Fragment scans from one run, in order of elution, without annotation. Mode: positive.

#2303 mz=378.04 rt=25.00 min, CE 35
peak 310.00 I=999

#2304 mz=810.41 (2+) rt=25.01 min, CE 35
peak 666.09 I=133 / peak 680.08 I=517 / peak 681.04 I=45 / peak 722.60 I=163 / peak 727.78 I=52
peak 736.60 I=999 / peak 737.45 I=82 / peak 788.09 I=187 / peak 793.36 I=104 / peak 994.43 I=46
peak 1065.50 I=69 / peak 1164.55 I=176 / peak 1165.55 I=85 / peak 1221.56 I=75

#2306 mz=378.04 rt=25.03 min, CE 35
peak 309.97 I=999

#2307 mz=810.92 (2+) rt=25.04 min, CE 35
peak 666.08 I=220 / peak 679.87 I=539 / peak 680.53 I=370 / peak 722.62 I=183 / peak 736.40 I=999
peak 737.00 I=717 / peak 788.15 I=307 / peak 792.88 I=76 / peak 793.70 I=118 / peak 1065.51 I=119
peak 1164.50 I=290 / peak 1165.60 I=146 / peak 1221.54 I=103 / peak 1222.58 I=78

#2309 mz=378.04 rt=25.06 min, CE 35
peak 309.98 I=999

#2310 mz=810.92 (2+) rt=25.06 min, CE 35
peak 666.09 I=147 / peak 679.82 I=317 / peak 680.49 I=280 / peak 722.67 I=131 / peak 727.74 I=50
peak 736.57 I=999 / peak 737.48 I=74 / peak 788.13 I=184 / peak 793.57 I=77 / peak 1065.50 I=74
peak 1164.53 I=175 / peak 1165.57 I=78 / peak 1221.56 I=70 / peak 1222.59 I=44

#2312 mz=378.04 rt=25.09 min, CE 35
peak 309.98 I=999

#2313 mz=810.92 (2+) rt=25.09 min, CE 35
peak 665.88 I=158 / peak 666.63 I=101 / peak 679.83 I=529 / peak 680.46 I=470 / peak 722.40 I=130
peak 723.03 I=141 / peak 736.39 I=999 / peak 737.03 I=712 / peak 788.12 I=291 / peak 793.55 I=143
peak 1065.49 I=136 / peak 1164.53 I=268 / peak 1165.59 I=153 / peak 1221.56 I=119

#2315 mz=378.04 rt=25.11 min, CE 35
peak 309.95 I=999

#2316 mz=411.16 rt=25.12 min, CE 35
peak 185.10 I=29 / peak 249.10 I=999 / peak 291.19 I=149 / peak 321.17 I=34 / peak 330.22 I=103
peak 351.21 I=64 / peak 393.13 I=55

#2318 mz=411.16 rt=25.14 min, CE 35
peak 185.05 I=46 / peak 249.20 I=999 / peak 291.22 I=190 / peak 321.26 I=27 / peak 330.17 I=88
peak 351.19 I=91

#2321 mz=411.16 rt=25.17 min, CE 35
peak 185.11 I=33 / peak 249.12 I=999 / peak 291.14 I=170 / peak 321.26 I=38 / peak 330.20 I=150
peak 351.23 I=59

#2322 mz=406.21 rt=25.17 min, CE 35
peak 191.20 I=31 / peak 209.18 I=56 / peak 227.06 I=999 / peak 388.67 I=200

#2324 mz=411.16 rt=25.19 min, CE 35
peak 185.07 I=31 / peak 249.20 I=999 / peak 291.19 I=158 / peak 321.15 I=47 / peak 330.15 I=156
peak 351.15 I=61

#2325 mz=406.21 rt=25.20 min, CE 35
peak 191.21 I=34 / peak 209.10 I=53 / peak 227.10 I=999 / peak 388.09 I=30 / peak 388.82 I=158

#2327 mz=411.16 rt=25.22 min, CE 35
peak 185.06 I=32 / peak 249.14 I=999 / peak 250.20 I=22 / peak 291.11 I=130 / peak 321.30 I=34
peak 330.17 I=71 / peak 351.27 I=105 / peak 393.21 I=27

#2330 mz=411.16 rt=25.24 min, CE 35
peak 185.13 I=45 / peak 249.10 I=999 / peak 291.17 I=146 / peak 321.27 I=49 / peak 330.21 I=70
peak 351.22 I=61

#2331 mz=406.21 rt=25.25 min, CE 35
peak 191.22 I=33 / peak 209.14 I=54 / peak 227.09 I=999 / peak 388.63 I=174

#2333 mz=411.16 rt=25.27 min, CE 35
peak 249.19 I=999 / peak 291.16 I=94 / peak 321.23 I=39 / peak 330.23 I=27 / peak 351.26 I=53
peak 393.20 I=31

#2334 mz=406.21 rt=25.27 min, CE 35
peak 191.15 I=35 / peak 209.19 I=57 / peak 227.16 I=999 / peak 388.67 I=180

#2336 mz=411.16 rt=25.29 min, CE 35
peak 185.07 I=43 / peak 249.14 I=999 / peak 291.20 I=110 / peak 321.19 I=40 / peak 351.17 I=69

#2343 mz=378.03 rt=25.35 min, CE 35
peak 309.99 I=999

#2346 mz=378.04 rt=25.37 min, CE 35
peak 309.99 I=999

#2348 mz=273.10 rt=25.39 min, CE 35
peak 85.03 I=61 / peak 143.11 I=51 / peak 153.01 I=440 / peak 159.11 I=62 / peak 171.09 I=627
peak 189.07 I=65 / peak 193.12 I=83 / peak 199.08 I=79 / peak 209.12 I=116 / peak 211.14 I=135
peak 219.03 I=84 / peak 227.11 I=481 / peak 237.14 I=646 / peak 254.98 I=999

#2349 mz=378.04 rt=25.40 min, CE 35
peak 309.96 I=999

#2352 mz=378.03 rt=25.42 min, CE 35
peak 309.97 I=999

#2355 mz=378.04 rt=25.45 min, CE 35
peak 309.97 I=999

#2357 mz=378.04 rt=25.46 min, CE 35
peak 309.97 I=999

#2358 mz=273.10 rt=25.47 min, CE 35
peak 85.08 I=41 / peak 143.12 I=45 / peak 152.99 I=466 / peak 159.14 I=73 / peak 171.01 I=605
peak 189.06 I=79 / peak 193.20 I=103 / peak 199.10 I=70 / peak 209.11 I=96 / peak 211.14 I=124
peak 219.04 I=59 / peak 227.13 I=432 / peak 237.04 I=633 / peak 254.97 I=999

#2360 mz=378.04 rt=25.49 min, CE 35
peak 309.97 I=999

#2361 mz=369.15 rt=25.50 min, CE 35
peak 207.16 I=89 / peak 243.10 I=72 / peak 257.08 I=68 / peak 279.17 I=175 / peak 299.28 I=145
peak 309.22 I=999 / peak 351.16 I=261 / peak 360.09 I=273

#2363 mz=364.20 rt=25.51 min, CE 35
peak 202.10 I=33 / peak 311.09 I=20 / peak 328.39 I=67 / peak 329.03 I=245 / peak 346.24 I=194
peak 347.01 I=999

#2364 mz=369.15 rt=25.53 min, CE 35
peak 207.14 I=80 / peak 243.18 I=24 / peak 249.28 I=54 / peak 279.19 I=216 / peak 299.18 I=37
peak 309.24 I=999 / peak 347.03 I=21 / peak 351.12 I=177 / peak 360.15 I=299

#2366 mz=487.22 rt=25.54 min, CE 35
peak 275.09 I=25 / peak 335.09 I=999

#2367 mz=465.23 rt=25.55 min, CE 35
peak 153.17 I=32 / peak 275.13 I=28 / peak 294.99 I=35 / peak 303.20 I=999 / peak 304.38 I=60
peak 332.15 I=55 / peak 333.30 I=112 / peak 343.17 I=48 / peak 349.22 I=55 / peak 359.21 I=229
peak 375.33 I=25 / peak 379.19 I=73 / peak 407.03 I=26 / peak 447.15 I=208

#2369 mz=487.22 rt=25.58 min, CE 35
peak 275.18 I=23 / peak 335.10 I=999

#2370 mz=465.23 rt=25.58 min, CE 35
peak 153.20 I=43 / peak 277.02 I=26 / peak 295.01 I=36 / peak 303.18 I=999 / peak 304.37 I=76
peak 331.20 I=25 / peak 333.28 I=50 / peak 343.26 I=45 / peak 348.44 I=28 / peak 349.24 I=80
peak 359.26 I=87 / peak 375.28 I=21 / peak 379.18 I=43 / peak 447.19 I=146

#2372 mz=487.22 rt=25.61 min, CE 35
peak 275.09 I=29 / peak 335.11 I=999

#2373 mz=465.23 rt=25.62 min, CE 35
peak 153.08 I=31 / peak 247.12 I=23 / peak 285.10 I=20 / peak 295.00 I=31 / peak 303.22 I=999
peak 304.30 I=59 / peak 333.19 I=26 / peak 345.26 I=33 / peak 347.07 I=22 / peak 349.18 I=49
peak 359.24 I=61 / peak 379.11 I=53 / peak 447.28 I=101

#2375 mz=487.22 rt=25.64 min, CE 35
peak 275.10 I=25 / peak 335.12 I=999

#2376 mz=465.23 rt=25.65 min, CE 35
peak 247.19 I=27 / peak 303.19 I=999 / peak 304.13 I=43 / peak 313.09 I=29 / peak 333.26 I=26
peak 348.32 I=20 / peak 349.26 I=53 / peak 359.36 I=34 / peak 379.21 I=49 / peak 403.31 I=22
peak 419.24 I=25 / peak 447.24 I=140

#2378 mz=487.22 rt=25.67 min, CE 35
peak 275.18 I=27 / peak 335.09 I=999

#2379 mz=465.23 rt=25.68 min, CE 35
peak 153.12 I=29 / peak 295.20 I=33 / peak 303.21 I=999 / peak 304.23 I=47 / peak 332.77 I=25
peak 345.32 I=27 / peak 348.17 I=36 / peak 349.17 I=62 / peak 359.31 I=59 / peak 379.14 I=66
peak 400.79 I=25 / peak 403.28 I=27 / peak 419.26 I=54 / peak 447.17 I=169

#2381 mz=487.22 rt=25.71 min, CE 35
peak 275.11 I=24 / peak 335.11 I=999

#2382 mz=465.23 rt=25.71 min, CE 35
peak 153.20 I=67 / peak 285.17 I=38 / peak 294.92 I=47 / peak 303.22 I=999 / peak 304.34 I=58
peak 333.34 I=45 / peak 343.09 I=29 / peak 349.26 I=59 / peak 359.25 I=105 / peak 375.24 I=30
peak 379.13 I=63 / peak 403.22 I=35 / peak 419.14 I=50 / peak 447.20 I=143

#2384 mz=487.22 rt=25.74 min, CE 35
peak 275.18 I=25 / peak 335.12 I=999

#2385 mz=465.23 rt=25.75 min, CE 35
peak 153.13 I=48 / peak 302.63 I=51 / peak 303.23 I=999 / peak 304.41 I=45 / peak 332.16 I=78
peak 345.18 I=64 / peak 348.12 I=57 / peak 349.12 I=134 / peak 359.16 I=190 / peak 379.13 I=58
peak 419.16 I=65 / peak 429.16 I=60 / peak 446.34 I=47 / peak 447.20 I=343

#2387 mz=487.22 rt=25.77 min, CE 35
peak 275.17 I=27 / peak 335.12 I=999

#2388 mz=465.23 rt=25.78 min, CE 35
peak 301.04 I=58 / peak 303.22 I=999 / peak 304.32 I=55 / peak 321.12 I=44 / peak 345.29 I=39
peak 348.21 I=59 / peak 349.17 I=143 / peak 359.26 I=190 / peak 379.26 I=103 / peak 418.97 I=71
peak 426.46 I=40 / peak 429.12 I=100 / peak 447.08 I=334 / peak 455.84 I=60

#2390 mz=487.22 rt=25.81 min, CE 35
peak 275.14 I=25 / peak 335.13 I=999

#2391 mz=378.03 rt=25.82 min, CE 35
peak 309.96 I=999

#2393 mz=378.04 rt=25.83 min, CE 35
peak 309.99 I=999

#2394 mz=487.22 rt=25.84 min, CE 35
peak 275.12 I=29 / peak 335.12 I=999 / peak 355.15 I=22

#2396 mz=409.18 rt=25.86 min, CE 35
peak 176.05 I=59 / peak 185.15 I=567 / peak 201.08 I=230 / peak 203.17 I=732 / peak 229.10 I=192
peak 231.31 I=81 / peak 247.11 I=999 / peak 289.29 I=310 / peak 319.36 I=235 / peak 349.21 I=326
peak 353.29 I=65 / peak 378.61 I=70 / peak 391.14 I=262 / peak 400.30 I=112

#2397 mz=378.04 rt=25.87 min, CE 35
peak 309.98 I=999

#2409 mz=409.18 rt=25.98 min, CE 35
peak 185.19 I=602 / peak 201.05 I=271 / peak 203.10 I=999 / peak 229.12 I=737 / peak 230.01 I=87
peak 231.25 I=280 / peak 247.15 I=680 / peak 255.24 I=95 / peak 289.09 I=205 / peak 319.20 I=134
peak 327.58 I=133 / peak 349.09 I=207 / peak 353.30 I=203 / peak 391.24 I=214

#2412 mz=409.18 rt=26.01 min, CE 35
peak 184.99 I=433 / peak 189.16 I=61 / peak 201.13 I=160 / peak 203.15 I=999 / peak 229.15 I=563
peak 231.17 I=106 / peak 247.06 I=444 / peak 255.19 I=63 / peak 289.21 I=292 / peak 319.15 I=197
peak 349.17 I=146 / peak 353.20 I=119 / peak 367.31 I=69 / peak 391.19 I=178

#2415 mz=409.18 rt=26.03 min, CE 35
peak 185.10 I=371 / peak 201.02 I=128 / peak 203.15 I=999 / peak 229.12 I=736 / peak 230.44 I=62
peak 231.38 I=77 / peak 247.19 I=338 / peak 289.15 I=200 / peak 319.15 I=204 / peak 343.75 I=43
peak 349.21 I=153 / peak 353.27 I=87 / peak 367.29 I=60 / peak 391.37 I=91

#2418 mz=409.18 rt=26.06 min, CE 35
peak 185.09 I=392 / peak 201.12 I=180 / peak 203.07 I=999 / peak 229.13 I=875 / peak 230.24 I=71
peak 231.21 I=141 / peak 247.19 I=517 / peak 289.25 I=369 / peak 319.15 I=79 / peak 349.08 I=230
peak 353.22 I=74 / peak 367.24 I=120 / peak 391.21 I=91 / peak 399.91 I=107

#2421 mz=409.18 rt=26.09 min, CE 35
peak 185.03 I=350 / peak 201.06 I=126 / peak 203.11 I=999 / peak 229.08 I=467 / peak 229.98 I=92
peak 231.24 I=107 / peak 247.20 I=514 / peak 289.19 I=229 / peak 319.27 I=214 / peak 349.17 I=192
peak 353.25 I=92 / peak 363.15 I=118 / peak 367.32 I=98 / peak 391.19 I=136

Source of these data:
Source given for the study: Eucalyptus camaldulensis
Acquired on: LTQ-FT (Thermo Fisher Scientific)
This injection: organism: Eucalyptus camaldulensis; isolate: KDRI2022_SE32_EC0001; tissue: leaf
Project: Eucalyptus camaldulensis leaf metabolite analysis
